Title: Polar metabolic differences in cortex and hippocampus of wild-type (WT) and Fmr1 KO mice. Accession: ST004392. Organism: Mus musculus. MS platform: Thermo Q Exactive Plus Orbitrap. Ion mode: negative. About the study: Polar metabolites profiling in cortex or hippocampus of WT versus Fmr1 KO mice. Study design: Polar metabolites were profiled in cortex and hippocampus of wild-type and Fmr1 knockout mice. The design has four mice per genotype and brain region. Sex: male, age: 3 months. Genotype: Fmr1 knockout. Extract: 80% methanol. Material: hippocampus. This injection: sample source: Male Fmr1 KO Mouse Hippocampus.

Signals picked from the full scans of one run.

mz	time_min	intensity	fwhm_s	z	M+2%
536.139	9.12	9.7e4	17	-	-
282.038	9.12	7.7e4	21	-	-
495.043	9.13	6.6e5	11	-	-
466.002	9.13	1.7e5	14	1	-
530.069	9.13	9.2e4	8	-	-
343.126	9.13	7.6e4	15	-	-
401.026	9.15	3.5e5	8	-	-
129.091	9.15	3.2e5	269	-	-
154.061	9.15	2.8e5	10	-	-
113.043	9.15	1.5e5	8	-	-
656.042	9.15	1.5e5	14	-	-
520.107	9.15	1.3e5	11	-	-
505.080	9.15	1.2e5	10	-	-
86.023	9.15	1.1e5	18	-	-
90.043	9.15	1.0e5	7	-	-
236.077	9.15	9.5e4	16	-	-
304.035	9.15	8.1e4	13	-	-
303.015	9.15	7.0e4	8	-	-
588.076	9.15	7.0e4	23	-	-
469.134	9.15	6.9e4	14	-	-
581.028	9.15	4.3e5	10	1	21
447.991	9.15	4.1e5	15	-	-
321.984	9.15	1.9e5	10	-	-
71.012	9.17	5.6e5	7	-	-
133.026	9.17	5.2e5	16	-	-
287.037	9.17	2.5e5	11	1	-
111.019	9.17	1.9e5	13	-	-
416.027	9.17	1.7e5	17	-	-
554.051	9.17	1.5e5	11	-	-
370.054	9.17	1.5e5	14	-	-
362.050	9.17	1.3e5	11	-	-
308.099	9.17	1.1e5	23	-	-
313.044	9.17	9.1e4	14	-	-
324.980	9.17	7.8e4	14	-	-
383.052	9.17	7.7e4	18	-	-
226.019	9.17	7.1e4	8	-	-
270.968	9.17	6.7e4	13	-	-
503.058	9.19	7.5e5	13	1	7
186.040	9.19	6.2e5	13	-	-
445.052	9.19	5.2e5	10	1	-
172.009	9.19	4.9e5	11	-	-
287.050	9.19	4.5e5	11	1	-
750.059	9.19	2.9e5	10	-	-
132.078	9.19	2.8e5	16	-	-
132.038	9.19	2.2e5	10	-	-
231.016	9.19	2.1e5	14	-	-
138.979	9.19	1.9e5	11	-	-
580.123	9.19	1.9e5	23	1	-
614.978	9.19	1.4e5	10	-	-
125.010	9.19	1.1e5	10	-	-
448.993	9.19	9.6e4	15	-	-
225.026	9.19	9.0e4	10	-	-
527.032	9.19	8.1e4	8	-	-
290.034	9.19	7.4e4	14	-	-
239.140	9.19	7.1e4	6	-	-
448.004	9.19	7.0e4	18	-	-
553.048	9.20	7.9e5	14	-	-
341.004	9.20	5.2e5	10	-	-
337.055	9.20	8.2e4	14	-	-
246.017	9.20	7.3e4	8	-	-
474.147	9.20	7.1e4	11	-	-
107.035	9.22	7.3e5	8	-	-
154.011	9.22	4.4e5	14	-	-
132.025	9.22	4.4e5	6	-	-
322.983	9.22	4.2e5	14	-	-
429.058	9.22	4.0e5	20	-	-
90.008	9.22	1.9e5	10	-	-
120.055	9.22	1.4e5	8	-	-
303.536	9.22	1.3e5	11	-	-
426.162	9.22	9.3e4	14	-	-
496.047	9.22	8.6e4	11	-	-
228.205	9.22	8.5e4	10	-	-
456.066	9.22	7.8e4	7	-	-
241.012	9.22	7.1e4	18	-	-
257.176	9.22	6.9e4	3	-	-
230.022	9.22	3.0e5	17	-	-
564.134	9.22	2.9e5	12	-	-
247.049	9.22	1.8e5	14	-	-
261.038	9.22	1.1e5	14	-	-
430.030	9.22	9.2e4	17	-	-
614.124	9.22	7.9e4	15	-	-
684.051	9.22	7.1e4	16	-	-
547.084	9.24	6.4e5	11	-	-
278.034	9.24	4.5e5	17	1	-
449.070	9.24	2.2e5	12	-	-
448.043	9.24	1.8e5	22	-	-
157.086	9.24	1.6e5	30	-	-
174.052	9.24	1.4e5	8	-	-
494.048	9.24	1.3e5	20	-	-
622.143	9.24	1.3e5	13	-	-
80.964	9.24	1.2e5	7	-	-
243.098	9.24	1.0e5	6	-	-
256.094	9.24	9.3e4	10	-	-
245.033	9.24	7.9e4	28	-	-
177.033	9.24	6.9e4	11	-	-
169.985	9.24	6.8e4	7	-	-
325.033	9.24	5.0e5	17	1	-
323.009	9.24	1.7e5	18	1	-
210.028	9.26	5.1e5	14	-	-
302.028	9.26	2.1e5	10	-	-
228.957	9.26	1.4e5	13	-	-
132.045	9.26	1.3e5	10	-	-
207.955	9.26	1.2e5	18	-	-
470.047	9.26	9.1e4	13	-	-
401.005	9.27	2.0e5	11	1	-
606.035	9.27	1.7e5	9	-	-
268.086	9.27	9.6e4	15	-	-
402.994	9.27	7.2e4	16	-	-
614.144	9.29	7.3e5	21	-	-
460.086	9.29	4.5e5	16	-	-
205.960	9.29	2.7e5	23	-	-
552.994	9.29	2.4e5	11	-	-
499.061	9.29	1.6e5	20	-	-
548.087	9.29	1.3e5	6	-	-
96.976	9.29	9.6e4	7	-	-
331.048	9.29	9.4e4	12	-	-
119.034	9.29	9.0e4	23	-	-
192.990	9.29	7.9e4	13	-	-
565.137	9.29	7.3e4	10	-	-
280.023	9.29	2.2e5	16	-	-
531.050	9.29	1.9e5	14	-	-
273.054	9.29	1.5e5	8	-	-
618.085	9.29	1.3e5	21	-	-
533.068	9.29	1.2e5	11	-	-
511.037	9.29	1.1e5	10	-	-
583.058	9.29	7.7e4	10	-	-
481.060	9.29	7.4e4	11	-	-
534.065	9.29	7.0e4	9	-	-
344.039	9.31	6.3e5	13	-	-
103.039	9.31	4.1e5	20	-	-
111.019	9.31	2.1e5	13	-	-
82.028	9.31	1.7e5	20	-	-
117.022	9.31	1.6e5	11	-	-
248.957	9.31	1.5e5	14	-	-
563.068	9.31	1.5e5	20	1	-
117.013	9.31	1.2e5	7	-	-
81.044	9.31	1.2e5	4	-	-
628.057	9.31	1.1e5	16	-	-
341.109	9.31	8.3e4	16	-	-
152.534	9.31	7.6e4	10	-	-
230.114	9.32	2.1e5	14	-	-
340.993	9.32	9.0e4	16	-	-
76.969	9.34	7.8e5	98	-	-
345.023	9.34	3.8e5	15	1	-
202.072	9.34	2.6e5	26	-	-
246.968	9.34	2.4e5	16	-	-
615.146	9.34	1.7e5	23	-	-
80.964	9.34	1.1e5	20	-	-
672.079	9.34	8.8e4	9	-	-
223.045	9.34	7.2e4	16	-	-
280.104	9.34	4.6e5	14	1	-
398.955	9.34	2.9e5	10	-	-
621.085	9.34	1.8e5	11	1	-
495.031	9.34	1.6e5	9	-	-
628.119	9.34	8.6e4	13	-	-
461.090	9.34	7.2e4	14	-	-
184.960	9.36	1.8e5	31	-	-
461.047	9.36	1.6e5	10	-	-
179.988	9.36	1.3e5	20	-	-
146.024	9.36	9.3e4	20	-	-
345.011	9.36	8.7e4	7	-	-
131.090	9.36	7.8e4	18	-	-
317.110	9.36	6.9e4	17	-	-
345.042	9.36	6.8e4	14	-	-
380.945	9.36	1.6e5	11	-	-
303.053	9.36	1.5e5	9	-	-
515.056	9.36	1.2e5	17	1	-
85.028	9.38	4.2e5	17	-	-
671.076	9.38	2.7e5	10	-	-
382.550	9.38	1.9e5	27	-	-
203.067	9.38	1.2e5	16	-	-
89.026	9.38	1.1e5	6	-	-
74.992	9.38	9.4e4	14	-	-
295.067	9.38	7.6e4	17	-	-
90.970	9.38	7.3e4	26	-	-
346.987	9.38	6.9e4	11	-	-
339.992	9.39	2.7e5	14	-	-
472.054	9.39	6.8e4	18	-	-
464.048	9.41	2.7e5	7	-	-
476.075	9.41	2.2e5	22	1	-
360.016	9.41	2.0e5	9	-	-
317.028	9.41	1.5e5	10	-	-
147.023	9.41	1.1e5	10	-	-
147.035	9.41	1.0e5	7	-	-
243.027	9.43	7.9e5	20	-	-
258.038	9.43	4.8e5	18	1	-
190.017	9.43	3.1e5	20	-	-
171.040	9.43	1.9e5	16	-	-
177.040	9.43	1.5e5	14	-	-
242.078	9.43	1.2e5	16	-	-
917.479	9.43	1.0e5	9	-	-
369.021	9.43	7.4e4	13	-	-
161.993	9.43	7.3e4	11	-	-
413.026	9.43	8.0e4	14	-	-
328.969	9.43	7.7e4	14	-	-
109.039	9.45	6.0e5	6	-	-
132.056	9.45	5.8e5	6	-	-
517.038	9.45	5.0e5	13	-	-
83.024	9.45	3.9e5	6	-	-
148.051	9.45	3.1e5	4	-	-
